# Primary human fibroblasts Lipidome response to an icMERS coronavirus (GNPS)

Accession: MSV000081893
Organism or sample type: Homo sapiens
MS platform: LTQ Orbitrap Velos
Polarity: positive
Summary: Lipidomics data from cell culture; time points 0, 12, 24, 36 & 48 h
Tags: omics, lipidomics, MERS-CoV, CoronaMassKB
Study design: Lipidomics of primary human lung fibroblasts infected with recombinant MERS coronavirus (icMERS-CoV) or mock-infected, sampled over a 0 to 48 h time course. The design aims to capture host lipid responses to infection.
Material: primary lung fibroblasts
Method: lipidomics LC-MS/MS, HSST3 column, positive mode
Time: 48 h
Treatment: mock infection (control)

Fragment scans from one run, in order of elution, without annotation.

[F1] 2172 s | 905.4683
503.2881/0.447;521.2791/1.000;521.9878/0.040;887.6406/0.184

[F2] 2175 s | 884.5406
227.1549/1.000;369.4278/0.205;624.7219/0.584;781.2832/0.208;783.6682/0.216;797.6733/0.683;825.8292/0.214;826.7224/0.242;866.6288/0.813;867.7812/0.310

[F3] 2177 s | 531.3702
221.1628/0.182;367.3597/0.109;457.3877/0.224;473.4808/0.311;475.3622/0.783;485.7981/0.120;486.4214/0.364;512.5798/0.203;513.4523/1.000;514.4568/0.161

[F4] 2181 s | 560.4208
442.4557/0.215;448.5005/0.160;473.4333/0.899;500.5331/0.214;502.5584/0.373;503.3745/0.198;504.5237/0.458;541.5833/0.742;542.5286/1.000;543.4731/0.837

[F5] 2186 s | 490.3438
329.3345/0.132;336.4080/0.150;402.1651/0.130;405.3374/0.132;430.4628/0.141;432.3362/0.241;434.3388/0.123;455.3753/0.340;472.5269/1.000;473.4520/0.664

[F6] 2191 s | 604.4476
132.0349/1.000;265.2481/0.083;473.5422/0.092;544.5536/0.142;545.5861/0.113;546.5978/0.106;568.4975/0.090;585.8746/0.174;586.5892/0.549;587.4443/0.402

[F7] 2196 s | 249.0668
118.1002/0.254;132.1263/1.000;149.1358/0.043;203.1403/0.067;231.1786/0.239

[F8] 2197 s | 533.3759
418.4196/0.031;459.5125/0.039;473.4690/0.370;474.4313/1.000;475.5520/0.105;487.5671/0.031;501.5578/0.040;514.5834/0.093;515.5529/0.296;516.4413/0.039

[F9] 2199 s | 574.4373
227.1779/0.477;255.2424/0.404;473.3608/0.745;515.4825/0.316;516.4383/1.000;517.4329/0.383;518.4356/0.279;555.6166/0.394;556.5343/0.658;557.4357/0.222

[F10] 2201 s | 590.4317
447.3834/0.045;529.8589/0.044;530.5807/0.048;531.5677/0.046;532.5789/0.077;545.3767/0.105;555.6456/0.038;572.5219/0.265;573.4705/1.000;574.2403/0.040

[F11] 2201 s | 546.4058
133.0856/0.144;165.0911/0.076;291.2306/0.115;308.1128/0.074;361.1915/0.622;363.1706/0.257;364.1740/0.384;417.2543/1.000;420.2368/0.157;473.3166/0.449

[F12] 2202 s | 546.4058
472.4516/0.040;473.3852/1.000;476.3333/0.056;488.4339/0.044;489.4096/0.047;490.3168/0.218;511.4192/0.039;527.4626/0.087;528.4969/0.210;529.4757/0.492

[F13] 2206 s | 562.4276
90.1192/0.044;95.0855/0.042;311.2935/0.060;329.0131/0.090;363.1965/0.044;389.0490/0.087;418.2585/0.054;419.2574/0.056;503.3487/0.095;562.4205/1.000

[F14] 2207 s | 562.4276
329.1203/0.073;467.1482/1.000;473.4378/0.085;475.4293/0.199;502.4757/0.097;504.5820/0.116;506.4011/0.079;543.6303/0.166;544.5488/0.594;545.4608/0.311

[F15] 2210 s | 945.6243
305.1288/0.031;361.2108/0.283;417.3261/0.302;473.4050/1.000;474.0062/0.066

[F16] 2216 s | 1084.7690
227.2102/0.381;255.2453/1.000;359.2835/0.048;387.3367/0.035;1067.3973/0.052;1068.0302/0.101

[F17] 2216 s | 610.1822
149.0445/0.210;221.0838/0.307;239.0943/0.189;281.0504/0.155;285.0089/0.403;299.0610/0.244;355.0692/1.000;400.9838/0.133;415.0356/0.097;418.9943/0.093

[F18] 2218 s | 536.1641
149.0446/0.591;167.0551/0.162;221.0839/0.118;223.0631/0.093;225.0424/0.082;281.0505/0.591;299.0610/1.000;344.9756/0.323;359.0276/0.141;415.0356/0.187

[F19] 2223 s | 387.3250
173.1186/0.081;201.1753/1.000;219.1782/0.075;331.3647/0.045;368.4432/0.034;369.3607/0.160;370.3969/0.260

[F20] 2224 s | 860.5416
524.4388/0.130;675.7659/1.000;677.6699/0.222;773.7203/0.538;774.5731/0.176;775.7600/0.129;800.6169/0.146;801.5903/0.829;842.5371/0.503;843.7513/0.814

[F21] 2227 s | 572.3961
95.0857/0.031;100.1121/0.114;109.1007/0.050;123.1170/0.033;133.0861/0.045;154.1204/0.042;458.2812/0.105;514.3441/1.000

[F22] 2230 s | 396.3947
267.3191/0.054;282.3233/0.107;337.4073/0.055;338.3892/0.149;350.4149/0.155;354.3926/0.069;360.4331/0.129;368.4387/0.189;378.3940/1.000;379.3682/0.245

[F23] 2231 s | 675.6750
95.0853/0.068;184.0731/1.000;185.0765/0.141;321.3128/0.042;338.3403/0.064;434.7883/0.036;439.7862/0.033;512.9274/0.033;545.2737/0.043;650.4290/0.033

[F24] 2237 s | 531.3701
403.2883/0.125;418.3195/0.326;459.3012/0.192;471.3261/0.151;473.4606/0.188;475.2746/0.926;487.3589/0.226;488.4858/0.132;513.5271/1.000;514.4888/0.134

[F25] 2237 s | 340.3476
227.2180/0.049;255.2746/0.046;269.2860/0.045;282.2798/0.048;303.3496/0.052;304.3214/0.556;305.3283/0.450;321.3834/0.047;322.3371/1.000;323.3488/0.818

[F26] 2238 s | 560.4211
120.9662/0.031;397.3666/0.076;417.2534/0.060;499.3153/0.156;517.3254/1.000

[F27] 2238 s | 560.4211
473.4772/0.133;499.3737/1.000;500.4361/0.125;502.5407/0.098;515.4634/0.074;517.4238/0.673;525.5027/0.080;541.6686/0.157;542.4969/0.577;543.4474/0.346

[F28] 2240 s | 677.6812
322.3476/0.049;338.4080/0.473;339.3881/1.000;340.3911/0.505;659.5350/0.086

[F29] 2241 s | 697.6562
184.0632/0.111;360.3561/0.105;577.6658/0.160;599.5621/1.000;600.5538/0.277;637.5970/0.125;638.5502/0.093;639.4323/0.071;679.6789/0.339;680.6800/0.138

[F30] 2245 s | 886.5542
485.2553/0.514;509.2702/1.000;626.6594/0.175;701.8187/0.252;799.6273/0.131;800.6047/0.115;827.7211/0.108;850.7229/0.104;868.7651/0.391;869.7404/0.161
